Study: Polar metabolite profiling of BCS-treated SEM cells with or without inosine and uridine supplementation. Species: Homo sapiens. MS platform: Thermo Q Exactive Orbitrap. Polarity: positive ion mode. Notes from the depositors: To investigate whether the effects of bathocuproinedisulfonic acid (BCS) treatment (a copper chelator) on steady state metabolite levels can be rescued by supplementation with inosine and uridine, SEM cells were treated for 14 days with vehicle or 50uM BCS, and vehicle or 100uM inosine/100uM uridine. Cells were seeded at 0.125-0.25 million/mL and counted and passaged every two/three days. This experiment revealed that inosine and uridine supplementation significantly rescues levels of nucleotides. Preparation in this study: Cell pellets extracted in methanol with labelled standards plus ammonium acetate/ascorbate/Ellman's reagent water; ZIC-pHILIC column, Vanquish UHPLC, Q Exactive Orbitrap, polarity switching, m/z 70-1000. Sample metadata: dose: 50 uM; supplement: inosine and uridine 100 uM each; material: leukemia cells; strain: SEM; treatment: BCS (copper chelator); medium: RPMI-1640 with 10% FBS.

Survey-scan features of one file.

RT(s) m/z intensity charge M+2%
456 114.055 1.7e6 - -
456 132.060 1.2e6 - -
457 120.065 2.0e7 - -
457 233.076 3.4e6 - -
457 208.045 1.7e6 - -
457 258.098 1.6e6 - -
457 122.096 1.6e6 - -
457 147.029 1.5e6 - -
458 444.056 2.6e6 - -
458 499.056 2.1e6 - -
458 107.065 1.4e6 - -
458 215.066 1.1e6 - -
458 342.102 1.0e6 1 -
459 709.071 3.6e6 1 -
459 448.050 1.9e6 - -
459 501.053 1.8e6 - -
459 179.040 1.4e6 - -
459 287.043 8.6e5 - -
460 713.065 8.4e6 1 81
460 338.341 5.6e6 1 3
460 446.053 3.2e6 - -
460 314.107 1.6e6 1 -
460 391.052 1.4e6 - -
460 285.046 1.4e6 - -
460 129.018 1.3e6 - -
460 393.049 1.3e6 - -
460 283.049 9.5e5 - -
460 450.047 9.1e5 - -
460 707.074 8.7e5 - -
460 503.050 8.7e5 - -
462 711.068 7.3e6 1 -
462 338.049 5.0e6 - -
462 717.059 3.8e6 1 44
462 336.052 2.5e6 - -
462 149.044 2.2e6 - -
462 307.065 2.1e6 - -
462 497.059 1.8e6 - -
462 342.043 1.5e6 - -
462 177.043 1.4e6 - -
462 296.097 1.3e6 1 -
462 442.059 1.2e6 - -
462 141.018 1.1e6 - -
462 78.067 1.1e6 - -
462 288.055 8.8e5 - -
463 210.061 5.1e6 1 -
463 102.055 4.8e6 - -
463 340.046 3.7e6 - -
463 189.037 3.6e6 1 -
463 177.039 3.4e6 1 -
463 334.089 2.3e6 1 -
463 74.060 2.1e6 - -
463 146.045 1.9e6 - -
463 261.060 1.6e6 - -
463 184.081 1.1e6 - -
463 121.069 8.7e5 - -
464 212.095 2.1e7 1 5
464 174.040 1.8e7 1 -
464 125.076 8.8e6 - -
464 209.077 2.1e6 1 -
464 129.066 2.0e6 - -
464 319.063 2.0e6 - -
464 156.029 1.5e6 - -
464 393.102 1.1e6 1 -
465 90.055 1.3e7 1 -
465 203.066 8.2e6 1 -
465 232.042 3.9e6 1 -
465 332.561 1.8e6 2 -
465 185.056 1.6e6 - -
465 410.073 1.5e6 - -
465 280.102 8.1e5 - -
466 355.067 1.9e6 1 -
466 323.094 8.6e5 - -
467 348.070 1.1e7 1 2
467 94.062 4.2e6 - -
467 136.062 9.4e5 - -
467 281.097 8.7e5 - -
469 170.058 2.6e7 1 1
471 104.107 7.7e6 - -
471 148.060 4.1e6 - -
478 104.107 7.9e6 1 -
478 664.115 5.6e6 1 -
478 110.027 1.7e6 - -
479 101.071 3.9e6 - -
479 437.092 1.2e6 1 -
479 169.058 1.1e6 - -
481 148.080 1.0e7 - -
481 130.045 1.6e6 - -
482 84.044 1.5e7 - -
483 110.027 5.0e6 - -
485 171.076 7.2e6 1 -
485 101.071 4.9e6 1 -
485 130.045 2.0e6 - -
485 154.087 1.9e6 - -
485 130.088 1.2e6 - -
485 131.047 1.1e6 - -
486 147.076 2.6e8 1 1
486 148.073 2.1e6 - -
487 130.050 2.9e8 1 1
488 126.022 4.5e7 1 5
488 84.044 1.5e7 - -
488 251.036 2.0e6 1 10
488 147.082 1.6e6 - -
488 148.004 1.3e6 - -
488 147.029 1.1e6 - -
488 146.980 8.7e5 - -
489 110.027 4.8e6 - -
489 144.982 2.3e6 - -
489 394.078 1.2e6 - -
489 773.075 9.7e5 1 27
489 266.086 9.0e5 - -
489 167.048 8.9e5 - -
490 333.086 2.2e7 - -
492 148.060 1.1e7 - -
492 130.054 1.7e6 - -
492 147.081 1.4e6 - -
492 537.041 1.1e6 1 -
493 131.053 1.2e7 - -
494 90.055 3.9e6 - -
494 210.061 1.4e6 - -
496 132.065 5.3e6 - -
497 141.018 7.3e6 1 -
497 199.021 5.6e6 1 -
497 336.089 4.6e6 - -
497 129.018 4.3e6 - -
497 360.060 3.5e6 - -
497 276.071 1.5e6 - -
497 399.012 1.3e6 - -
497 237.006 9.5e5 - -
498 177.039 2.8e7 1 1
498 361.056 1.4e7 1 2
498 233.076 6.5e6 1 2
498 95.013 3.0e6 1 -
498 334.089 2.6e6 - -
498 382.042 2.6e6 - -
498 190.071 1.4e6 1 -
500 383.038 1.1e7 1 3
500 378.083 4.7e6 1 4
500 102.055 3.2e6 - -
500 194.066 2.9e6 1 -
500 232.042 1.8e6 1 -
500 335.081 8.9e5 - -
500 255.016 8.8e5 - -
501 263.087 3.3e6 1 -
501 104.070 2.7e6 1 -
501 368.081 2.2e6 1 -
501 191.066 1.6e6 - -
501 377.086 1.2e6 - -
501 276.998 1.1e6 - -
501 373.037 1.0e6 - -
502 125.000 1.5e6 - -
502 393.102 9.9e5 - -
503 133.061 4.5e7 1 1
503 87.055 3.7e6 - -
503 116.034 1.8e6 - -
504 84.044 2.0e7 - -
505 156.042 1.4e6 - -
505 493.110 8.4e5 - -
506 185.076 3.4e7 1 -
506 184.066 4.3e6 - -
506 184.082 4.1e6 - -
506 252.107 1.1e6 - -
506 184.137 1.1e6 - -
506 184.059 8.5e5 - -
508 148.060 4.1e8 1 1
508 184.062 2.1e6 - -
508 508.110 1.6e6 1 -
508 86.096 8.8e5 - -
509 84.044 3.0e7 1 -
509 131.034 2.1e6 - -
509 368.090 8.4e5 - -
510 184.073 6.0e8 - -
510 102.055 2.4e7 1 -
510 367.138 1.3e7 1 2
510 154.074 1.2e7 - -
510 125.000 3.0e6 - -
510 131.047 9.7e5 - -
510 148.110 8.5e5 - -
510 130.010 8.4e5 - -
511 206.055 4.3e6 1 -
511 136.064 4.0e6 - -
511 148.067 3.1e6 - -
511 148.066 2.9e6 - -
511 149.057 2.0e6 - -
511 148.012 1.7e6 - -
511 148.106 8.2e5 - -
512 184.007 2.2e6 - -
512 130.055 1.3e6 - -
513 148.065 1.9e6 - -
514 216.063 2.4e6 - -
514 76.039 1.4e6 - -
514 184.087 8.7e5 - -
516 149.064 1.5e7 - -
517 110.057 1.5e6 - -
517 100.112 1.1e6 - -
519 688.133 2.6e6 1 14
520 147.076 1.4e7 - -
520 106.050 6.2e6 1 -
520 399.144 4.1e6 1 5
521 184.066 3.5e6 - -
521 162.076 3.4e6 1 -
